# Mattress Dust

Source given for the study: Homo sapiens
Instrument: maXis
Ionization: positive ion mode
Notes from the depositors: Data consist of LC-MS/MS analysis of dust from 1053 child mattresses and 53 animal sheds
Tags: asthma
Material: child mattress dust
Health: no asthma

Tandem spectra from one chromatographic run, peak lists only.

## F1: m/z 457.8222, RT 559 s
Product m/z	intensity
133.085	89
144.076	47
166.089	62
177.113	71
233.072	29
289.162	58
309.283	38
333.189	100
377.215	61
378.219	42
421.238	24

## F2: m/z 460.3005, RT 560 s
Product m/z	intensity
133.085	11
144.076	10
166.090	11
177.110	7
289.159	9
377.219	9
437.229	8
457.357	8
460.299	100

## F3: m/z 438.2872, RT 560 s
Product m/z	intensity
133.084	13
438.286	100

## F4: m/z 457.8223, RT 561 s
Product m/z	intensity
133.086	100
144.078	55
177.110	51
289.162	49
309.278	65
333.191	59
377.219	50

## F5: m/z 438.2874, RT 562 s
Product m/z	intensity
435.285	14
435.787	21
438.287	100

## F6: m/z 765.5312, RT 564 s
Product m/z	intensity
765.532	100

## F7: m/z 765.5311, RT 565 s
Product m/z	intensity
133.085	2
765.531	100

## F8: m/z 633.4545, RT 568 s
Product m/z	intensity
133.088	1
633.454	100

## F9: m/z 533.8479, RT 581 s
Product m/z	intensity
144.076	11
177.116	17
259.112	9
289.164	9
533.848	100

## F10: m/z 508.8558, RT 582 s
Product m/z	intensity
102.065	64
133.085	59
134.091	41
144.076	93
166.091	90
177.112	100
188.102	45
221.141	46
261.130	42
289.159	47
333.190	71
334.185	37
377.215	54
419.221	38
421.243	38
463.244	42

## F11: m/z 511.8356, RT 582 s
Product m/z	intensity
133.086	8
144.077	10
166.097	9
177.111	8
397.272	9
441.308	7
511.834	100

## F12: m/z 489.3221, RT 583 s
Product m/z	intensity
131.071	4
133.088	5
144.079	6
177.112	12
178.116	5
188.101	8
221.142	8
333.188	5
377.220	8
413.283	4
489.320	100
